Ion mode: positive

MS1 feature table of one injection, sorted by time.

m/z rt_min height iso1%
183.967 15.71 1.4e1 -
609.604 15.72 2.3e1 -
619.586 15.72 2.1e1 -
639.667 15.72 1.3e1 -
622.624 15.73 5.2e1 -
628.578 15.73 2.4e1 -
494.468 15.73 2.2e1 86
408.345 15.73 2.2e1 -
286.906 15.73 1.4e1 -
653.664 15.74 1.7e1 -
718.682 15.74 1.4e1 -
571.479 15.74 1.1e1 -
146.981 15.75 3.3e1 -
142.993 15.75 2.7e1 -
101.011 15.75 2.2e1 -
124.088 15.75 1.3e1 -
186.978 15.75 4.0e1 -
646.631 15.75 3.5e1 -
614.563 15.75 2.8e1 -
509.333 15.75 1.6e1 -
524.511 15.76 5.2e1 -
522.505 15.76 4.2e1 -
662.653 15.76 3.9e1 -
565.555 15.76 3.6e1 -
165.992 15.76 2.5e1 -
597.605 15.76 2.4e1 -
401.296 15.76 1.7e1 -
568.566 15.77 5.1e1 -
620.604 15.77 4.3e1 -
676.666 15.77 3.3e1 -
357.267 15.77 2.0e1 -
103.957 15.77 2.0e1 -
141.962 15.78 5.0e1 -
604.574 15.78 4.8e1 -
339.340 15.78 4.0e1 -
581.587 15.78 3.4e1 -
678.687 15.78 2.4e1 -
637.641 15.78 2.3e1 -
526.531 15.79 3.8e1 -
100.010 15.79 3.5e1 -
633.616 15.79 2.7e1 -
577.540 15.79 2.5e1 -
556.575 15.79 2.3e1 -
647.612 15.79 2.0e1 -
648.630 15.80 4.0e1 -
508.482 15.80 3.0e1 -
542.560 15.80 2.6e1 -
549.522 15.80 2.4e1 -
541.544 15.80 2.4e1 -
601.534 15.80 1.6e1 -
114.020 15.80 1.2e1 -
228.202 15.80 1.2e1 -
588.537 15.80 3.8e1 -
664.654 15.80 3.6e1 -
546.489 15.80 3.5e1 -
443.337 15.80 2.3e1 -
511.512 15.80 1.2e1 -
590.560 15.81 5.1e1 -
662.661 15.81 4.1e1 -
660.641 15.81 3.9e1 -
652.656 15.81 2.8e1 -
480.448 15.81 2.0e1 -
594.589 15.82 5.2e1 -
553.539 15.82 3.0e1 -
498.499 15.82 2.2e1 -
658.499 15.82 1.1e1 -
551.531 15.83 3.6e1 -
603.558 15.83 3.5e1 -
567.559 15.83 2.9e1 -
643.588 15.83 1.6e1 -
495.468 15.83 1.3e1 -
524.515 15.84 4.5e1 -
622.613 15.84 4.4e1 -
522.503 15.84 4.0e1 -
563.533 15.84 2.8e1 -
625.624 15.84 2.6e1 -
702.685 15.84 2.4e1 -
927.242 15.84 2.3e1 -
591.560 15.85 3.4e1 -
619.595 15.85 2.8e1 -
569.578 15.85 2.5e1 -
635.631 15.85 2.1e1 -
610.624 15.86 4.1e1 -
678.680 15.86 3.0e1 -
575.527 15.86 2.7e1 -
284.914 15.86 2.5e1 -
585.504 15.86 1.9e1 -
601.561 15.86 1.5e1 -
512.513 15.86 3.9e1 -
182.191 15.86 3.1e1 -
637.621 15.86 3.0e1 -
645.601 15.86 2.5e1 -
468.423 15.86 2.1e1 -
103.960 15.86 2.0e1 -
506.473 15.86 1.9e1 -
102.090 15.86 1.5e1 -
223.992 15.87 3.7e1 -
563.519 15.87 3.7e1 -
581.576 15.87 3.3e1 -
624.621 15.88 3.8e1 -
644.603 15.88 3.4e1 -
633.628 15.88 2.6e1 -
539.524 15.88 2.6e1 -
498.489 15.88 2.5e1 -
101.009 15.88 2.2e1 -
558.492 15.88 1.9e1 -
559.502 15.88 1.8e1 -
102.130 15.88 1.7e1 -
556.445 15.88 1.6e1 -
223.985 15.89 4.2e1 -
676.669 15.89 2.7e1 -
607.606 15.89 2.3e1 -
101.510 15.89 2.3e1 -
584.610 15.89 2.3e1 -
582.593 15.90 4.5e1 -
588.546 15.90 4.2e1 -
445.314 15.90 1.8e1 -
510.495 15.91 3.8e1 -
610.616 15.91 4.4e1 -
145.956 15.91 3.0e1 -
609.598 15.91 2.6e1 -
441.315 15.91 1.9e1 -
521.484 15.91 1.6e1 -
596.594 15.92 4.2e1 -
136.022 15.92 1.7e1 -
667.706 15.92 1.2e1 -
112.082 15.92 1.1e1 -
492.466 15.92 1.1e1 -
562.521 15.93 5.0e1 -
664.664 15.93 3.4e1 -
591.551 15.93 2.9e1 -
589.535 15.93 2.6e1 -
677.669 15.93 2.1e1 -
752.505 15.93 1.3e1 -
635.622 15.94 2.6e1 -
457.334 15.94 1.7e1 -
665.422 15.94 1.4e1 -
524.517 15.95 4.7e1 -
616.576 15.95 4.3e1 -
560.527 15.95 2.9e1 -
498.497 15.95 2.6e1 -
688.676 15.95 2.6e1 -
583.579 15.95 2.1e1 -
541.557 15.95 1.7e1 -
436.360 15.95 1.5e1 -
685.626 15.95 1.5e1 -
165.990 15.95 1.4e1 -
746.754 15.95 9.1e0 -
648.647 15.96 4.2e1 -
565.547 15.96 3.5e1 -
534.487 15.96 3.1e1 -
600.538 15.96 3.0e1 -
927.244 15.96 2.1e1 58
525.506 15.96 1.8e1 -
273.166 15.96 1.3e1 -
241.888 15.97 1.2e1 -
536.506 15.97 4.7e1 -
510.506 15.97 3.5e1 -
549.518 15.97 2.9e1 -
686.644 15.97 2.4e1 -
443.340 15.97 2.1e1 -
112.087 15.97 1.9e1 -
527.530 15.97 1.8e1 -
513.523 15.97 1.4e1 -
105.956 15.97 1.3e1 -
563.522 15.98 3.0e1 -
937.580 15.98 2.1e1 -
102.127 15.98 1.7e1 -
557.464 15.98 1.1e1 -
495.474 15.98 1.0e1 -
536.513 15.99 4.5e1 -
508.481 15.99 2.9e1 -
313.242 15.99 2.2e1 -
487.379 15.99 1.9e1 -
629.586 15.99 1.6e1 -
115.963 15.99 1.2e1 -
598.627 15.99 1.2e1 -
540.545 16.00 4.7e1 -
660.635 16.00 3.8e1 -
644.615 16.00 3.5e1 -
138.981 16.00 1.3e1 -
459.328 16.00 1.2e1 -
147.939 16.00 9.5e0 -
666.681 16.01 2.5e1 -
677.663 16.01 2.4e1 -
637.646 16.01 2.3e1 -
596.604 16.02 3.9e1 -
630.595 16.02 3.2e1 -
649.640 16.02 2.5e1 -
611.620 16.02 2.2e1 -
574.531 16.02 3.7e1 -
223.991 16.02 3.6e1 -
593.578 16.02 3.4e1 -
539.531 16.02 3.2e1 -
339.347 16.02 2.5e1 -
582.585 16.03 4.7e1 -
692.690 16.03 2.6e1 -
665.656 16.03 1.9e1 -
514.527 16.03 1.8e1 -
521.467 16.03 1.8e1 -
708.492 16.03 1.2e1 -
113.965 16.03 1.2e1 -
492.452 16.03 1.1e1 -
510.496 16.04 3.6e1 -
103.956 16.04 2.3e1 -
694.715 16.04 1.2e1 -
595.593 16.05 3.5e1 -
609.603 16.05 3.0e1 -
635.614 16.05 2.9e1 -
525.521 16.05 2.4e1 -
494.469 16.05 2.3e1 -
702.682 16.05 1.9e1 -
718.697 16.05 1.9e1 -
568.567 16.06 4.8e1 -
581.581 16.06 4.1e1 -
589.539 16.06 2.9e1 -
600.543 16.06 2.5e1 -
498.489 16.06 2.5e1 -
541.543 16.06 2.5e1 -
413.269 16.06 2.3e1 -
101.506 16.06 1.2e1 -
582.594 16.07 5.1e1 -
646.615 16.08 4.4e1 -
664.661 16.08 3.8e1 -
623.625 16.08 2.9e1 -
704.674 16.08 2.1e1 -
105.952 16.08 1.5e1 -
514.535 16.08 1.5e1 -
605.418 16.08 1.1e1 -
579.555 16.08 3.9e1 -
584.503 16.08 1.6e1 -
519.462 16.08 1.5e1 -
558.487 16.08 1.4e1 -
662.649 16.09 4.3e1 -
646.626 16.09 4.0e1 -
341.268 16.09 1.8e1 -
626.546 16.09 1.4e1 -
669.622 16.09 1.2e1 -
588.548 16.10 4.1e1 -
534.484 16.10 3.0e1 -
583.593 16.10 2.9e1 -
145.959 16.10 2.7e1 -
142.990 16.10 1.7e1 -
548.516 16.11 4.3e1 -
313.234 16.11 2.7e1 -
686.636 16.11 2.3e1 -
102.128 16.11 2.1e1 -
535.486 16.11 1.8e1 -
100.012 16.11 1.5e1 -
526.533 16.12 4.1e1 -
577.544 16.12 3.8e1 -
605.570 16.12 2.5e1 -
217.108 16.12 1.8e1 -
441.326 16.12 1.6e1 -
521.481 16.12 1.5e1 -
680.718 16.12 1.5e1 -
618.591 16.13 5.2e1 -
182.189 16.13 3.3e1 -
684.640 16.13 2.0e1 -
559.498 16.13 1.8e1 -
748.562 16.13 1.2e1 -
746.549 16.13 1.2e1 -
574.530 16.13 3.3e1 -
528.543 16.13 1.9e1 -
484.475 16.13 1.6e1 -
676.665 16.14 3.7e1 -
570.600 16.14 2.1e1 -
587.531 16.14 2.0e1 -
698.634 16.14 1.7e1 -
241.887 16.14 1.1e1 -
636.640 16.15 5.1e1 -
596.614 16.15 4.0e1 -
609.603 16.15 3.1e1 -
593.588 16.15 3.1e1 -
445.321 16.15 3.0e1 -
555.569 16.15 2.6e1 -
561.489 16.15 2.1e1 -
102.095 16.15 1.5e1 -
513.518 16.15 1.3e1 -
384.346 16.16 1.7e1 -
486.485 16.16 1.1e1 -
182.964 16.17 4.0e1 -
243.889 16.17 3.2e1 -
512.503 16.17 2.5e1 -
539.519 16.17 2.4e1 -
521.471 16.17 2.2e1 -
112.519 16.17 2.1e1 -
704.705 16.17 1.9e1 -
679.679 16.17 1.8e1 -
589.409 16.17 9.1e0 -
634.615 16.18 5.0e1 -
536.517 16.18 4.6e1 -
616.579 16.18 3.4e1 -
357.260 16.18 3.3e1 -
542.551 16.18 2.7e1 -
492.450 16.18 1.0e1 -
610.627 16.19 4.6e1 -
593.574 16.19 3.5e1 -
631.584 16.19 2.8e1 -
677.661 16.19 1.9e1 -
470.459 16.19 1.4e1 -
129.990 16.19 8.5e0 -
660.639 16.19 3.4e1 -
551.527 16.19 3.2e1 -
273.169 16.19 1.9e1 -
483.470 16.19 1.3e1 -
581.573 16.20 4.2e1 -
145.961 16.21 2.3e1 -
615.559 16.21 1.7e1 -
665.427 16.21 1.6e1 -
441.328 16.21 1.3e1 -
538.530 16.22 4.9e1 45
628.568 16.22 3.7e1 -
112.088 16.22 3.1e1 -
672.640 16.22 2.9e1 -
413.279 16.22 2.6e1 -
575.518 16.22 2.5e1 -
186.979 16.22 2.3e1 -
520.486 16.22 2.0e1 -
645.609 16.22 1.6e1 -
319.298 16.23 3.5e1 -
658.609 16.23 3.2e1 -
607.587 16.23 3.0e1 -
284.287 16.23 1.7e1 -
569.406 16.23 1.5e1 -
110.020 16.23 1.4e1 -
335.276 16.23 1.3e1 -
618.598 16.24 5.2e1 -
690.679 16.24 3.3e1 -
512.516 16.24 3.0e1 -
633.602 16.24 3.0e1 -
619.577 16.24 2.8e1 -
677.676 16.24 2.3e1 -
511.502 16.24 2.2e1 -
544.485 16.24 2.0e1 -
509.500 16.24 1.6e1 -
380.345 16.24 1.4e1 -
613.548 16.24 1.2e1 -
522.497 16.24 3.4e1 -
658.619 16.24 3.0e1 -
664.680 16.24 2.9e1 -
357.255 16.24 2.5e1 -
591.550 16.24 2.4e1 -
487.355 16.24 1.7e1 -
105.958 16.24 1.4e1 -
718.709 16.24 1.2e1 -
747.554 16.24 1.1e1 -
630.595 16.25 4.1e1 -
662.641 16.25 3.2e1 -
385.284 16.25 2.4e1 -
391.285 16.25 1.5e1 -
470.470 16.25 1.2e1 -
105.952 16.25 1.2e1 -
469.338 16.25 7.1e0 -
596.597 16.26 5.0e1 -
648.639 16.26 5.0e1 -
650.638 16.26 4.4e1 -
614.555 16.26 3.0e1 -
558.506 16.26 1.9e1 -
716.173 16.26 1.1e1 -
660.628 16.27 3.4e1 -
401.287 16.27 3.4e1 -
560.516 16.27 3.2e1 -
609.618 16.27 2.5e1 -
572.447 16.27 2.0e1 -
217.102 16.27 1.8e1 -
665.657 16.27 1.6e1 -
611.620 16.27 1.5e1 -
567.558 16.28 3.9e1 -
616.573 16.28 3.9e1 -
313.233 16.28 3.3e1 -
605.580 16.28 2.7e1 -
672.636 16.28 2.3e1 -
355.279 16.28 1.6e1 -
522.505 16.29 2.8e1 -
575.531 16.29 2.4e1 -
537.503 16.29 2.2e1 -
273.173 16.29 1.7e1 -
170.096 16.29 1.7e1 -
554.565 16.30 4.9e1 -
634.147 16.30 2.0e1 -
112.517 16.30 1.8e1 -
518.471 16.30 1.6e1 -
149.029 16.30 1.3e1 -
335.285 16.30 1.0e1 -
622.613 16.30 4.8e1 -
550.525 16.30 4.6e1 -
635.630 16.30 2.6e1 -
640.570 16.30 2.5e1 -
525.519 16.30 2.4e1 -
111.521 16.30 2.1e1 -
514.526 16.30 1.6e1 -
136.021 16.30 1.6e1 -
182.189 16.31 3.3e1 -
551.516 16.31 3.2e1 -
510.489 16.31 3.1e1 -
589.543 16.31 2.7e1 -
654.591 16.31 2.0e1 -
110.022 16.31 1.1e1 -
552.545 16.32 5.1e1 -
